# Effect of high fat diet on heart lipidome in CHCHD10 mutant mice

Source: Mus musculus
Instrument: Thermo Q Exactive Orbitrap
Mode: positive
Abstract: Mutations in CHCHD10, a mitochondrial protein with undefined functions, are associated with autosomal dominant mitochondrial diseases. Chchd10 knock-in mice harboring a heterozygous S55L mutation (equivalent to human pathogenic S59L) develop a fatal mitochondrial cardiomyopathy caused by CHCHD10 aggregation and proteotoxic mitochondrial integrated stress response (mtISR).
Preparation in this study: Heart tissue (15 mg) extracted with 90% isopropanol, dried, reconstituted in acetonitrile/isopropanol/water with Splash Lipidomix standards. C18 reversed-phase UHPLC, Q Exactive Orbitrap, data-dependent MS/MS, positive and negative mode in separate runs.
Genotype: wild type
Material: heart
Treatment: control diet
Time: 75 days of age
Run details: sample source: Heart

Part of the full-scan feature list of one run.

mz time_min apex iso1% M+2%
406.8882 1.95 6.0e5 - -
337.9079 1.95 5.6e5 - -
370.9585 1.95 5.5e5 - -
533.0225 1.95 5.2e5 - -
353.8818 1.95 5.1e5 - -
385.9580 1.95 5.1e5 - -
464.0716 1.95 5.0e5 - -
392.9496 1.95 4.9e5 - -
301.1017 1.95 4.8e5 - -
354.0102 1.95 4.6e5 - -
438.8361 1.95 4.5e5 - -
516.9801 1.95 4.4e5 - -
251.1362 1.95 4.4e5 - -
424.8593 1.95 4.2e5 - -
416.9170 1.95 3.9e5 - -
275.8658 1.95 3.9e5 - -
259.8919 1.95 3.7e5 - -
401.1134 1.95 3.5e5 - -
495.0664 1.95 3.4e5 - -
306.1881 1.95 3.3e5 - -
570.9779 1.95 2.9e5 - -
253.9468 1.95 2.8e5 - -
397.0590 1.95 2.8e5 - -
330.0724 1.95 2.7e5 - -
511.9004 1.97 3.4e6 9 31
332.9557 1.97 3.1e6 - -
495.9262 1.97 2.5e6 - -
473.9444 1.97 2.3e6 - -
317.0288 1.97 1.9e6 - -
527.8743 1.97 1.6e6 - -
457.9704 1.97 1.5e6 - -
310.9739 1.97 1.4e6 - -
674.8704 1.97 1.3e6 - -
442.0431 1.97 1.3e6 - -
658.8969 1.97 1.2e6 - -
636.9150 1.97 1.2e6 - -
326.9478 1.97 1.2e6 - -
333.0025 1.97 1.1e6 - -
479.9522 1.97 1.1e6 - -
464.0254 1.97 8.7e5 - -
497.9232 1.97 8.1e5 - -
479.9992 1.97 7.8e5 - -
620.9410 1.97 7.5e5 - -
534.0065 1.97 6.5e5 - -
475.9413 1.97 6.4e5 - -
676.8675 1.97 6.4e5 - -
370.9683 1.97 6.1e5 - -
316.9821 1.97 6.0e5 - -
761.9291 1.97 5.9e5 - -
329.0252 1.97 5.8e5 - -
642.9231 1.97 5.5e5 - -
529.8722 1.97 5.4e5 - -
783.9117 1.97 5.4e5 - -
301.0549 1.97 5.3e5 - -
386.9421 1.97 5.1e5 - -
295.0000 1.97 4.9e5 - -
334.9524 1.97 4.7e5 - -
626.9954 1.97 4.6e5 - -
549.9802 1.97 4.5e5 - -
908.9252 1.97 4.5e5 - -
432.8910 1.97 4.3e5 - -
496.0502 1.97 4.3e5 - -
432.2695 1.97 4.2e5 - -
660.8939 1.97 4.1e5 - -
638.9120 1.97 4.1e5 - -
585.8324 1.97 3.9e5 - -
548.9961 1.97 3.9e5 - -
642.9692 1.97 3.8e5 - -
346.0466 1.97 3.7e5 - -
484.8629 1.97 3.7e5 - -
622.9381 1.97 3.6e5 - -
501.9803 1.97 3.4e5 - -
441.9960 1.97 3.4e5 - -
296.0195 1.97 3.3e5 - -
279.1908 1.97 3.3e5 - -
321.8920 1.97 3.3e5 - -
457.0429 1.97 3.2e5 - -
354.9943 1.97 3.1e5 - -
578.9740 1.97 3.1e5 - -
381.0790 1.97 2.9e5 - -
837.8417 1.97 2.7e5 - -
258.0638 1.97 2.7e5 - -
658.0363 1.97 2.7e5 - -
539.0212 1.99 5.3e6 14 24
435.9885 1.99 3.5e6 10 16
414.0064 1.99 3.5e6 - -
291.0694 1.99 3.3e6 9 -
451.9623 1.99 3.1e6 11 30
398.0325 1.99 3.0e6 - -
523.0473 1.99 2.6e6 12 22
262.1645 1.99 1.9e6 13 -
501.0654 1.99 1.8e6 11 19
489.9183 1.99 1.4e6 - -
561.0031 1.99 1.3e6 - -
458.0167 1.99 1.2e6 - -
576.9770 1.99 1.2e6 - -
811.0315 1.99 1.1e6 - -
376.0506 1.99 1.0e6 - -
686.0176 1.99 9.2e5 - -
420.0144 1.99 9.1e5 - -
701.9914 1.99 9.0e5 - -
545.0754 1.99 8.7e5 - -
773.0764 1.99 8.2e5 - -
512.0244 1.99 7.9e5 - -
848.9879 1.99 7.8e5 - -
288.9919 1.99 7.6e5 - -
598.9589 1.99 7.5e5 - -
827.0062 1.99 7.3e5 - -
723.9730 1.99 6.9e5 - -
789.0494 1.99 6.8e5 - -
652.8882 1.99 6.6e5 - -
344.9991 1.99 6.5e5 - -
420.0608 1.99 6.3e5 - -
416.0026 1.99 6.3e5 - -
474.0683 1.99 6.2e5 - -
454.0397 1.99 6.2e5 - -
273.0178 1.99 6.1e5 - -
507.1204 1.99 6.1e5 - -
582.9847 1.99 6.0e5 - -
545.0295 1.99 5.9e5 - -
404.0873 1.99 5.9e5 - -
614.9326 1.99 5.8e5 - -
870.9695 1.99 5.4e5 - -
833.0127 1.99 5.4e5 - -
523.1036 1.99 5.3e5 - -
692.0728 1.99 5.2e5 - -
315.1423 1.99 5.1e5 - -
886.9438 1.99 4.9e5 - -
708.0000 1.99 4.8e5 - -
690.8442 1.99 4.5e5 - -
850.9840 1.99 4.5e5 - -
924.8992 1.99 4.5e5 - -
605.0131 1.99 4.5e5 - -
745.9553 1.99 4.5e5 - -
864.9608 1.99 4.5e5 - -
322.0541 1.99 4.4e5 - -
400.0279 1.99 4.4e5 - -
799.8846 1.99 4.2e5 - -
389.1789 1.99 4.1e5 - -
708.0455 1.99 4.1e5 - -
946.8812 1.99 4.0e5 - -
703.9883 1.99 4.0e5 - -
888.9403 1.99 3.8e5 - -
253.0319 1.99 3.8e5 - -
562.9995 1.99 3.7e5 - -
583.0319 1.99 3.6e5 - -
664.0361 1.99 3.6e5 - -
739.9471 1.99 3.5e5 - -
767.9839 1.99 3.4e5 - -
384.1142 1.99 3.2e5 - -
620.0807 1.99 3.2e5 - -
855.0422 1.99 3.2e5 - -
511.0402 1.99 3.1e5 - -
833.0608 1.99 3.1e5 - -
725.9702 1.99 3.0e5 - -
460.0143 1.99 2.9e5 - -
648.0605 1.99 2.9e5 - -
688.0144 1.99 2.8e5 - -
763.9251 1.99 2.8e5 - -
795.0570 1.99 2.7e5 - -
426.0691 1.99 2.7e5 - -
269.0875 2.01 2.7e6 14 -
251.0361 2.01 2.4e6 - -
457.3013 2.01 7.7e5 19 -
282.0481 2.01 7.4e5 - -
626.0819 2.01 7.1e5 - -
264.1427 2.01 6.0e5 - -
525.2848 2.01 5.8e5 - -
295.0469 2.01 4.1e5 - -
426.1162 2.01 3.5e5 - -
813.0286 2.01 3.3e5 - -
522.1199 2.01 3.3e5 - -
276.1800 2.03 3.9e6 16 -
400.1569 2.03 2.5e6 18 -
422.1389 2.03 5.9e5 - -
585.2877 2.03 3.5e5 - -
438.1127 2.03 3.2e5 - -
608.3843 2.03 3.0e5 - -
476.3061 2.04 1.1e6 23 -
453.2089 2.04 9.3e5 21 -
520.3322 2.04 7.4e5 31 -
575.1240 2.04 7.2e5 20 -
497.2352 2.04 6.8e5 21 -
541.2613 2.04 5.3e5 26 -
269.1003 2.04 5.1e5 - -
564.3581 2.04 4.9e5 30 -
907.2729 2.04 3.5e5 78 -
409.1827 2.06 1.2e6 19 -
388.2534 2.06 1.1e6 23 -
432.2806 2.06 1.1e6 25 -
302.1956 2.06 4.4e5 25 -
371.2270 2.06 3.0e5 - -
626.0636 2.06 2.7e5 - -
365.1567 2.08 1.4e6 15 7
344.2274 2.08 8.6e5 17 -
321.1305 2.08 6.0e5 - -
277.1043 2.08 4.4e5 - -
300.2011 2.08 4.1e5 - -
443.0818 2.08 4.0e5 - -
258.1695 2.08 3.1e5 - -
304.2113 2.12 4.6e6 15 2
298.0964 2.12 6.0e5 16 -
258.0735 2.12 2.9e5 - -
570.3396 2.14 3.9e5 34 -
317.0927 2.16 3.2e5 16 -
359.1031 2.18 6.3e5 12 9
907.5235 2.18 3.5e5 - -
286.2008 2.22 4.6e5 14 -
330.2270 2.22 3.9e5 19 -
310.2008 2.22 3.1e5 22 -
331.2045 2.24 1.1e6 17 -
369.1603 2.24 2.7e5 26 13
615.4032 2.30 3.3e5 34 -
332.2427 2.34 1.6e6 17 -
268.1305 2.44 4.4e5 13 -
399.1441 2.50 6.5e5 12 -
358.2585 2.52 9.4e5 23 3
314.2322 2.56 3.3e5 18 -
266.1724 2.58 1.6e6 15 -
289.2482 2.58 3.9e5 14 -
286.2373 2.58 3.1e5 18 -
287.2148 2.60 1.5e6 15 5
425.3370 2.66 3.3e5 28 -
481.3037 2.66 3.1e5 22 7
252.1359 2.68 2.8e5 14 -
384.2741 2.79 8.9e5 25 4
360.2741 2.81 4.0e6 21 3
439.3527 2.83 6.0e5 28 6
495.3192 2.83 4.0e5 32 6
266.1514 2.93 4.0e6 15 7
273.2533 2.93 9.4e5 15 -
271.2264 2.93 7.0e5 19 -
250.1775 2.93 6.6e5 18 -
368.2793 2.95 5.0e5 25 2
326.2089 2.97 3.6e5 17 8
340.2479 3.01 2.6e5 23 -
453.3682 3.07 3.6e6 27 5
509.3349 3.07 1.4e6 30 7
602.4483 3.07 7.5e5 33 7
493.3608 3.07 6.2e5 29 6
272.2217 3.09 4.9e5 15 -
254.2111 3.09 2.7e5 15 -
386.2893 3.21 5.0e6 22 2
342.2632 3.24 1.2e6 18 -
416.2575 3.24 8.3e5 25 -
395.3261 3.24 3.5e5 - -
414.2142 3.28 7.4e5 - -
366.2633 3.28 7.0e5 - -
371.0357 3.28 5.7e5 - -
491.3942 3.28 4.2e5 - -
423.3572 3.28 4.1e5 - -
398.2404 3.28 3.6e5 - -
449.3477 3.29 4.5e6 30 7
768.5364 3.29 2.1e6 47 -
394.2684 3.29 8.5e5 37 -
327.0074 3.29 7.1e5 - -
329.0043 3.29 6.7e5 - -
751.5096 3.29 6.0e5 - -
505.4105 3.29 4.3e5 - -
435.3319 3.29 3.9e5 - -
419.3006 3.31 3.6e5 - -
331.0011 3.31 3.6e5 - -
412.3048 3.40 2.8e6 24 4
344.2789 3.46 5.2e5 19 -
583.2545 3.52 4.5e5 37 -
343.2950 3.56 3.5e5 21 -
409.3418 3.58 2.6e6 24 -
431.3238 3.58 4.9e5 28 -
447.2976 3.58 4.1e5 25 -
437.3731 3.60 8.6e5 26 4
288.2528 3.68 1.4e6 17 2
256.2267 3.72 6.7e5 18 -
425.1482 3.74 6.9e5 25 8
387.1925 3.76 2.4e6 21 3
432.2503 3.76 1.1e6 21 -
409.1744 3.76 3.1e5 22 -
488.3130 3.76 2.9e5 24 9
481.3995 3.82 3.4e5 35 8
370.2948 3.91 4.7e5 23 -
394.2929 3.93 3.1e5 30 -
445.3393 4.01 2.2e6 26 4
461.3132 4.01 1.0e6 32 8
468.4149 4.01 4.2e5 29 -
406.3310 4.01 4.0e5 32 -
510.4625 4.01 3.2e5 34 -
467.3953 4.01 2.7e5 26 -
524.4781 4.03 7.2e5 28 7
368.2790 4.05 2.2e6 22 2
392.2538 4.13 1.2e6 24 3
493.3744 4.13 8.1e5 28 6
570.2823 4.29 2.0e6 31 7
478.3213 4.31 1.5e6 35 6
566.3238 4.31 3.9e5 37 8
592.2644 4.31 2.9e5 32 -
370.2947 4.38 2.0e6 22 3
352.3205 4.42 3.0e5 - -
440.3362 4.44 3.4e6 28 4
464.3364 4.44 8.4e5 32 5
638.3290 4.44 5.6e5 33 -
659.2537 4.44 3.4e5 37 -
361.2730 4.46 3.7e6 22 3
621.3025 4.46 2.9e6 30 8
643.2844 4.46 1.5e6 37 7
603.2919 4.46 1.1e6 33 7
665.2662 4.46 4.6e5 31 -
542.3234 4.46 3.9e5 32 8
298.2736 4.46 3.2e5 23 -
592.4785 4.46 3.0e5 50 -
482.4305 4.48 2.6e6 34 5
481.4105 4.48 1.4e6 27 5
280.2630 4.48 4.8e5 20 -
568.4424 4.48 3.4e5 27 -
419.3619 4.48 2.9e5 24 -
538.4934 4.50 4.4e6 36 6
475.3289 4.50 4.3e6 29 6
524.4779 4.50 2.0e6 36 7
420.3464 4.50 2.0e6 30 6
495.4260 4.50 6.6e5 24 9
402.3357 4.50 6.1e5 33 -
510.4622 4.50 4.3e5 36 -
368.3154 4.50 4.3e5 29 -
350.3049 4.50 3.4e5 - -
403.3197 4.50 3.0e5 25 -
337.2730 4.56 5.8e5 22 -
597.3027 4.56 3.5e5 29 -
366.2997 4.58 5.1e5 26 -
490.3520 4.62 4.3e5 34 7
468.3081 4.68 6.3e5 23 4
372.3099 4.70 2.1e6 24 3
518.3239 4.74 2.0e6 30 6
288.2529 4.76 3.0e6 18 2
310.2349 4.76 1.0e6 19 -
396.3104 4.78 2.3e6 25 4
565.2699 4.92 7.1e5 - -
466.3523 4.94 7.5e5 26 -
337.2731 4.96 7.6e5 27 -
472.3413 4.96 4.3e5 30 -
468.3075 5.00 4.1e6 24 4
494.3231 5.00 3.0e6 26 -
1157.6518 5.00 2.3e6 62 17
451.3884 5.00 1.3e6 28 -
675.2985 5.00 7.9e5 28 -
658.3079 5.00 7.7e5 - -
550.3276 5.00 6.5e5 49 -
710.2775 5.00 5.4e5 50 -
699.4079 5.00 3.9e5 - -
670.2623 5.00 3.3e5 - -
648.2790 5.00 2.9e5 - -
1135.6697 5.02 5.4e6 71 25
422.3254 5.02 2.3e6 26 -
652.2918 5.02 7.8e5 35 -
363.2884 5.02 4.2e5 - -
587.3126 5.02 3.3e5 - -
688.2936 5.02 3.0e5 - -
704.2617 5.02 2.9e5 - -
398.3255 5.04 1.7e6 23 -
691.2725 5.04 2.7e5 - -
572.2971 5.12 6.2e5 36 -
756.5442 5.12 3.2e5 41 -
332.3304 5.16 4.4e5 21 -
655.3147 5.16 2.9e5 - -
446.3253 5.18 6.7e5 24 -
712.5195 5.20 5.9e5 25 -
340.3202 5.20 4.7e5 - -
550.3269 5.20 4.3e5 - -
686.5425 5.20 2.7e5 40 -
606.2944 5.22 3.9e6 40 11
1111.6693 5.22 3.1e6 66 21
1087.6699 5.22 2.8e6 67 30
1069.6231 5.22 2.5e6 63 22
646.5502 5.22 1.8e6 47 -
1135.6695 5.22 8.2e5 57 -
1115.6038 5.22 7.8e5 63 -
1109.6509 5.22 5.7e5 83 -
675.4074 5.22 3.2e5 - -
596.3331 5.24 4.8e6 37 5
385.2727 5.24 3.8e6 28 -
1051.5754 5.24 2.5e6 63 17
1091.6048 5.24 1.8e6 61 -
564.2485 5.24 1.6e6 40 -
1073.5584 5.24 1.3e6 58 -
1093.6214 5.24 1.3e6 54 -
1133.6515 5.24 7.1e5 46 -
1107.5756 5.24 2.8e5 47 -
570.2560 5.26 1.1e6 33 -
532.2794 5.26 6.5e5 - -
668.4931 5.26 5.4e5 50 -
1037.6545 5.26 4.4e5 - -
509.2861 5.26 3.7e5 - -
1095.5392 5.26 2.8e5 98 -
516.3051 5.28 1.6e6 21 -
284.2940 5.28 2.8e5 - -
613.3261 5.30 5.2e5 - -
424.3410 5.32 3.2e6 35 5
567.2861 5.32 7.6e5 - -
624.4657 5.34 5.0e5 - -
295.2262 5.34 3.1e5 - -
558.2945 5.36 5.0e6 27 7
1039.6693 5.36 8.6e5 74 -
610.3086 5.36 3.8e5 - -
